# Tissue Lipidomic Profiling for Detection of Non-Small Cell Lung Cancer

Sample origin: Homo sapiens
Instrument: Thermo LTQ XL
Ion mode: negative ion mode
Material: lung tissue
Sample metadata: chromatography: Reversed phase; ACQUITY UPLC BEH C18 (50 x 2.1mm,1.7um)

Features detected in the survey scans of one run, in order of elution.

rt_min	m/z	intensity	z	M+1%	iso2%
14.97	170.832	4.6e5	-	-	-
14.97	168.835	3.1e5	-	-	-
14.97	244.067	2.6e5	-	-	-
14.97	172.829	2.0e5	-	-	-
14.97	271.104	1.3e5	-	-	-
14.97	530.178	1.2e5	-	-	-
14.97	260.772	9.3e4	-	-	-
14.97	356.951	7.9e4	-	-	-
14.97	477.084	6.8e4	-	-	-
14.99	197.807	2.7e5	-	-	-
14.99	840.686	2.4e5	1	58	24
14.99	195.810	1.5e5	-	-	-
14.99	358.952	1.3e5	-	-	-
14.99	236.105	1.0e5	-	-	-
14.99	163.050	9.4e4	-	-	-
14.99	305.937	8.1e4	-	-	-
14.99	352.953	7.5e4	-	-	-
14.99	170.071	7.2e4	-	-	-
14.99	429.997	6.9e4	-	-	-
14.99	515.990	4.9e4	-	-	-
14.99	982.786	4.9e4	-	-	-
15.01	1039.796	4.7e5	1	59	23
15.01	134.893	4.1e5	-	-	-
15.01	139.006	2.7e5	-	-	-
15.01	212.849	1.7e5	-	-	-
15.01	209.849	1.2e5	-	-	-
15.01	206.850	9.2e4	-	-	-
15.01	162.066	8.8e4	-	-	-
15.01	211.850	7.7e4	-	-	-
15.01	421.036	5.7e4	-	-	-
15.01	214.846	5.4e4	-	-	-
15.01	180.855	5.3e4	-	-	-
15.01	280.997	5.2e4	-	-	-
15.03	987.763	9.3e4	-	-	-
15.03	814.671	5.8e4	-	-	-
15.05	353.201	5.8e4	-	-	-
15.07	318.737	1.9e5	-	-	-
15.07	215.837	1.0e5	-	-	-
15.07	440.080	5.6e4	-	-	-
15.07	735.480	5.4e4	-	-	-
15.07	710.974	4.9e4	-	-	-
15.09	814.520	1.1e5	-	-	-
15.09	906.061	5.4e4	-	-	-
15.11	239.059	4.2e5	-	-	-
15.11	225.025	6.6e4	-	-	-
15.11	240.059	6.0e4	-	-	-
15.11	985.578	5.6e4	2	141	-
15.11	314.078	5.6e4	-	-	-
15.13	131.035	7.2e4	-	-	-
15.13	138.969	6.4e4	-	-	-
15.14	226.830	1.7e5	-	-	-
15.18	111.007	1.3e5	-	-	-
15.20	381.085	2.3e5	1	19	-
15.20	894.538	1.5e5	2	93	-
15.20	905.559	6.1e4	-	-	-
15.22	293.176	4.9e5	-	-	-
15.22	815.021	1.2e5	-	-	-
15.22	1065.596	7.2e4	-	-	-
15.24	736.487	6.8e4	-	-	-
15.30	439.076	3.3e5	-	-	-
15.30	192.022	6.2e4	-	-	-
15.32	724.989	1.7e5	-	-	-
15.32	325.078	1.0e5	-	-	-
15.32	1041.811	8.8e4	1	82	39
15.32	368.268	5.2e4	-	-	-
15.34	224.023	6.9e4	-	-	-
15.36	169.015	5.2e4	-	-	-
15.38	139.006	3.2e5	-	-	-
15.38	468.136	5.7e4	-	-	-
15.38	337.206	5.6e4	-	-	-
15.40	367.264	1.5e5	-	-	-
15.40	186.066	9.0e4	-	-	-
15.40	397.226	4.9e4	-	-	-
15.42	265.148	1.8e5	-	-	-
15.42	181.062	1.1e5	-	-	-
15.42	438.093	6.3e4	-	-	-
15.42	204.972	4.9e4	-	-	-
15.42	653.285	4.8e4	-	-	-
15.46	148.060	5.1e4	-	-	-
15.48	179.859	1.2e5	-	-	-
15.48	737.495	9.4e4	1	54	-
15.48	1066.603	8.6e4	2	93	-
15.49	895.544	2.0e5	2	78	-
15.49	815.526	1.4e5	2	81	-
15.49	453.092	6.3e4	-	-	-
15.49	154.998	5.9e4	-	-	-
15.49	158.081	5.8e4	-	-	-
15.49	181.004	4.9e4	-	-	-
15.51	231.931	4.7e5	-	-	-
15.51	139.006	3.7e5	-	-	-
15.51	187.941	3.3e5	-	-	-
15.51	275.994	1.5e5	-	-	-
15.51	207.067	1.4e5	-	-	-
15.51	441.034	9.5e4	-	-	-
15.51	145.051	9.5e4	-	-	-
15.51	659.087	7.8e4	-	-	-
15.51	986.584	5.8e4	-	-	-
15.51	908.553	5.6e4	2	74	-
15.51	212.046	4.9e4	-	-	-
15.51	379.123	4.8e4	-	-	-
15.53	725.493	1.6e5	-	-	-
15.53	214.851	8.4e4	-	-	-
15.53	906.567	7.9e4	2	61	-
15.53	265.056	4.9e4	-	-	-
15.55	131.035	9.4e4	-	-	-
15.55	1067.609	6.5e4	2	93	-
15.55	181.856	5.9e4	-	-	-
15.57	177.040	4.7e4	-	-	-
15.59	179.856	6.8e4	-	-	-
15.61	211.850	8.2e4	-	-	-
15.61	214.846	7.8e4	-	-	-
15.63	134.893	4.3e5	-	-	-
15.63	177.859	2.4e5	-	-	-
15.63	212.849	2.1e5	-	-	-
15.63	210.848	1.5e5	-	-	-
15.63	208.848	1.1e5	-	-	-
15.63	407.169	5.5e4	-	-	-
15.65	180.859	3.1e5	-	-	-
15.65	178.858	2.3e5	-	-	-
15.65	182.861	1.4e5	-	-	-
15.65	135.894	6.0e4	-	-	-
15.65	1066.888	4.9e4	-	-	-
15.67	206.850	1.1e5	-	-	-
15.67	182.856	9.4e4	-	-	-
15.69	518.989	1.9e5	-	-	-
15.69	421.035	1.6e5	-	-	-
15.69	667.302	1.4e5	-	-	-
15.69	635.296	1.0e5	-	-	-
15.69	514.989	9.8e4	-	-	-
15.69	309.174	7.6e4	-	-	-
15.69	198.839	6.3e4	-	-	-
15.71	481.123	4.7e5	1	24	-
15.71	723.479	2.2e5	2	79	-
15.71	516.989	1.6e5	-	-	-
15.71	280.997	1.4e5	-	-	-
15.71	815.021	1.4e5	-	-	-
15.71	681.317	1.3e5	-	-	-
15.71	520.991	1.1e5	-	-	-
15.71	725.997	1.1e5	-	-	-
15.71	985.578	7.3e4	2	115	-
15.71	187.888	7.3e4	-	-	-
15.71	721.240	7.2e4	-	-	-
15.71	548.150	5.9e4	-	-	-
15.71	910.063	5.9e4	-	-	-
15.71	213.041	4.7e4	-	-	-
15.73	134.893	5.3e5	-	-	-
15.73	530.178	4.1e5	-	-	-
15.73	894.538	1.8e5	-	-	-
15.73	136.890	1.7e5	-	-	-
15.73	1067.608	7.7e4	-	-	-
15.73	342.130	7.3e4	-	-	-
15.73	192.890	5.6e4	-	-	-
15.73	344.117	5.4e4	-	-	-
15.73	204.940	5.0e4	-	-	-
15.75	199.804	2.6e5	-	-	-
15.75	515.990	1.8e5	-	-	-
15.75	423.033	1.6e5	-	-	-
15.75	429.997	1.5e5	-	-	-
15.75	209.849	1.5e5	-	-	-
15.75	437.097	1.4e5	-	-	-
15.75	132.867	1.3e5	-	-	-
15.75	607.265	1.3e5	-	-	-
15.75	290.069	1.3e5	-	-	-
15.75	1095.910	1.2e5	1	93	-
15.75	145.051	1.2e5	-	-	-
15.75	479.016	9.6e4	-	-	-
15.75	180.855	9.0e4	-	-	-
15.75	164.895	7.0e4	-	-	-
15.75	905.560	6.9e4	2	86	-
15.75	161.893	6.3e4	-	-	-
15.75	196.854	6.2e4	-	-	-
15.75	133.013	5.8e4	-	-	-
15.75	167.836	5.4e4	-	-	-
15.75	375.021	5.2e4	-	-	-
15.77	197.807	5.1e5	-	-	-
15.77	174.860	2.2e5	-	-	-
15.77	467.971	1.9e5	-	-	-
15.77	278.093	1.8e5	-	-	-
15.77	340.130	1.7e5	-	-	-
15.77	176.858	1.5e5	-	-	-
15.77	162.838	1.4e5	-	-	-
15.77	512.991	1.4e5	-	-	-
15.77	294.179	1.3e5	-	-	-
15.77	190.888	1.3e5	-	-	-
15.77	369.121	1.1e5	-	-	-
15.77	196.842	1.1e5	-	-	-
15.77	171.833	9.9e4	-	-	-
15.77	1065.597	9.1e4	2	101	-
15.77	188.887	8.1e4	-	-	-
15.77	404.077	8.0e4	-	-	-
15.77	123.901	6.8e4	-	-	-
15.77	481.016	6.6e4	-	-	-
15.77	255.929	6.6e4	-	-	-
15.77	110.023	6.5e4	-	-	-
15.77	817.541	6.3e4	-	-	-
15.77	399.131	6.3e4	-	-	-
15.77	158.892	6.1e4	-	-	-
15.77	181.137	5.7e4	-	-	-
15.77	211.062	5.4e4	-	-	-
15.77	229.916	5.4e4	-	-	-
15.77	150.030	5.2e4	-	-	-
15.77	179.035	4.9e4	-	-	-
15.77	184.858	4.7e4	-	-	-
15.78	195.810	3.9e5	-	-	-
15.78	895.039	2.3e5	-	-	-
15.78	814.519	1.5e5	-	-	-
15.78	707.184	1.1e5	-	-	-
15.78	1121.922	1.0e5	1	75	-
15.78	159.030	9.4e4	-	-	-
15.78	186.030	9.2e4	-	-	-
15.78	576.100	8.9e4	-	-	-
15.78	406.121	8.5e4	-	-	-
15.78	381.099	7.7e4	-	-	-
15.78	311.169	7.5e4	-	-	-
15.78	307.067	7.2e4	-	-	-
15.78	407.113	7.0e4	-	-	-
15.78	405.081	6.8e4	-	-	-
15.78	175.061	6.0e4	-	-	-
15.78	212.046	6.0e4	-	-	-
15.78	164.926	5.7e4	-	-	-
15.78	150.888	5.7e4	-	-	-
15.78	126.018	5.5e4	-	-	-
15.78	265.073	5.5e4	-	-	-
15.78	196.051	4.9e4	-	-	-
15.78	104.952	4.9e4	-	-	-
15.78	198.030	4.7e4	-	-	-
15.78	249.078	4.6e4	-	-	-
15.80	517.990	1.1e5	-	-	-
15.80	112.988	8.3e4	-	-	-
15.80	111.019	6.8e4	-	-	-
15.80	169.833	6.0e4	-	-	-
15.80	130.050	6.0e4	-	-	-
15.80	191.945	5.3e4	-	-	-
15.80	306.951	4.6e4	-	-	-
15.80	189.030	4.6e4	-	-	-
15.80	164.034	4.6e4	-	-	-
15.82	501.951	1.5e5	-	-	-
15.82	134.864	8.0e4	-	-	-
15.82	123.019	7.6e4	-	-	-
15.82	174.030	7.4e4	-	-	-
15.82	134.046	7.3e4	-	-	-
15.82	139.014	6.2e4	-	-	-
15.82	136.862	6.0e4	-	-	-
15.82	194.035	5.2e4	-	-	-
15.82	150.019	4.9e4	-	-	-
15.82	236.028	4.7e4	-	-	-
15.84	139.006	2.7e5	-	-	-
15.84	160.841	1.3e5	-	-	-
15.84	131.035	1.3e5	-	-	-
15.84	173.830	9.7e4	-	-	-
15.84	112.980	7.5e4	-	-	-
15.84	153.029	6.6e4	-	-	-
15.84	228.798	6.1e4	-	-	-
15.84	163.014	5.4e4	-	-	-
15.86	158.978	1.1e5	-	-	-
15.86	466.977	6.0e4	-	-	-
15.86	151.039	5.1e4	-	-	-
15.86	164.835	5.1e4	-	-	-
15.86	109.998	5.0e4	-	-	-
15.86	505.945	5.0e4	-	-	-
15.86	208.062	4.7e4	-	-	-
15.88	136.050	1.3e5	-	-	-
15.88	539.139	6.4e4	-	-	-
15.88	353.955	4.7e4	-	-	-
15.90	459.060	1.5e5	-	-	-
15.90	1094.920	9.5e4	-	-	-
15.90	289.056	5.0e4	-	-	-
15.90	227.057	4.7e4	-	-	-
15.92	193.035	4.7e4	-	-	-
15.94	145.051	1.1e5	-	-	-
15.98	271.957	6.0e4	-	-	-
15.98	407.169	5.3e4	-	-	-
16.00	255.072	6.3e4	-	-	-
16.00	147.030	5.9e4	-	-	-
16.00	187.025	4.8e4	-	-	-
16.02	131.035	1.1e5	-	-	-
16.02	168.056	6.3e4	-	-	-
16.04	174.828	3.0e5	-	-	-
16.04	736.137	1.2e5	-	-	-
16.04	212.987	1.1e5	-	-	-
16.04	117.018	1.1e5	-	-	-
16.04	197.851	7.9e4	-	-	-
16.04	295.082	6.1e4	-	-	-
16.06	146.965	4.8e5	-	-	-
16.06	465.974	3.2e5	-	-	-
16.06	547.146	2.6e5	-	-	-
16.06	266.088	1.9e5	-	-	-
16.06	129.974	1.6e5	-	-	-
16.06	102.955	1.2e5	-	-	-
16.06	377.061	1.1e5	-	-	-
16.06	429.125	9.7e4	-	-	-
16.06	814.519	9.2e4	2	54	-
16.06	439.088	7.6e4	-	-	-
16.06	185.968	7.5e4	-	-	-
16.06	187.888	7.4e4	-	-	-
16.06	201.801	6.2e4	-	-	-
16.06	533.179	6.0e4	-	-	-
16.06	325.217	5.5e4	-	-	-
16.06	301.085	5.3e4	-	-	-
16.06	279.009	5.1e4	-	-	-
16.06	165.030	4.9e4	-	-	-
16.06	463.045	4.9e4	-	-	-
16.06	930.852	4.8e4	-	-	-
16.06	177.040	4.7e4	-	-	-
16.07	211.882	2.4e5	-	-	-
16.07	195.997	1.8e5	-	-	-
16.07	176.825	1.4e5	-	-	-
16.07	524.093	1.1e5	-	-	-
16.07	310.132	1.1e5	-	-	-
16.07	144.027	1.1e5	-	-	-
16.07	242.943	9.0e4	-	-	-
16.07	1123.936	8.9e4	1	79	-
16.07	195.854	8.2e4	-	-	-
16.07	121.943	7.2e4	-	-	-
16.07	221.154	6.9e4	-	-	-
16.07	417.126	6.0e4	-	-	-
16.07	285.967	6.0e4	-	-	-
16.07	432.144	5.3e4	-	-	-
16.07	400.092	5.3e4	-	-	-
16.07	159.019	4.8e4	-	-	-
16.07	361.057	4.8e4	-	-	-
16.07	409.084	4.7e4	-	-	-
16.07	225.041	4.7e4	-	-	-
16.07	1065.599	4.7e4	-	-	-
16.09	119.946	1.3e5	-	-	-
16.09	503.948	1.3e5	-	-	-
16.09	183.067	1.2e5	-	-	-
16.09	471.130	1.2e5	-	-	-
16.09	143.035	9.7e4	-	-	-
16.09	119.034	7.7e4	-	-	-
16.09	545.072	6.7e4	-	-	-
16.09	125.023	6.5e4	-	-	-
16.09	777.161	5.9e4	-	-	-
16.09	115.039	5.9e4	-	-	-
16.09	191.945	5.9e4	-	-	-
16.09	221.082	5.3e4	-	-	-
16.09	407.112	5.0e4	-	-	-
16.11	195.024	1.9e5	-	-	-
16.11	145.051	1.2e5	-	-	-
16.11	529.034	7.0e4	-	-	-
16.11	278.039	6.8e4	-	-	-
16.11	1097.923	6.4e4	1	75	-
16.11	537.108	5.9e4	-	-	-
16.11	1108.869	5.8e4	-	-	-
16.11	956.867	5.0e4	-	-	-
16.11	505.029	5.0e4	-	-	-
16.13	528.085	7.5e4	-	-	-
16.13	581.049	6.4e4	-	-	-
16.13	297.244	5.9e4	-	-	-
16.13	475.255	5.8e4	-	-	-
16.15	131.035	9.2e4	-	-	-
16.17	193.051	4.8e4	-	-	-
16.17	139.014	4.7e4	-	-	-
16.17	356.703	4.6e4	-	-	-
16.19	145.040	1.1e5	-	-	-
16.19	199.062	6.5e4	-	-	-
16.19	411.073	5.1e4	-	-	-
16.21	151.039	5.5e4	-	-	-
16.23	177.018	5.6e4	-	-	-
16.27	355.994	6.3e4	-	-	-
16.27	118.028	6.0e4	-	-	-
16.27	158.071	5.0e4	-	-	-
16.27	666.060	4.9e4	-	-	-
16.29	549.168	6.5e4	-	-	-
16.29	201.077	5.0e4	-	-	-
16.31	159.019	6.6e4	-	-	-
16.31	196.051	5.2e4	-	-	-
16.33	131.035	9.6e4	-	-	-
16.33	184.062	6.6e4	-	-	-
16.33	121.003	5.1e4	-	-	-
16.33	224.057	4.8e4	-	-	-
16.36	142.040	2.0e5	-	-	-
16.36	341.087	6.8e4	-	-	-
16.36	249.964	6.1e4	-	-	-
16.36	317.050	4.6e4	-	-	-
16.36	193.035	4.6e4	-	-	-
16.38	112.980	9.3e4	-	-	-
16.38	152.977	8.9e4	-	-	-
16.38	311.202	6.6e4	-	-	-
16.38	353.956	5.0e4	-	-	-
16.40	181.062	1.4e5	-	-	-
16.40	221.046	5.0e4	-	-	-
16.42	131.035	1.2e5	-	-	-
16.42	120.055	1.2e5	-	-	-
16.44	368.268	5.9e4	-	-	-
16.44	186.113	4.6e4	-	-	-
16.46	125.023	5.3e4	-	-	-
16.48	933.869	6.8e4	-	-	-
16.48	407.169	6.0e4	-	-	-
16.48	932.866	6.0e4	-	-	-
16.50	148.060	6.7e4	-	-	-
16.50	144.044	6.6e4	-	-	-
16.50	211.062	6.3e4	-	-	-
16.50	209.082	6.1e4	-	-	-
16.52	377.061	6.5e4	-	-	-
16.52	185.035	4.9e4	-	-	-
16.52	191.045	4.7e4	-	-	-
16.54	181.077	1.3e5	-	-	-
16.54	170.071	5.8e4	-	-	-
16.54	250.145	5.4e4	-	-	-
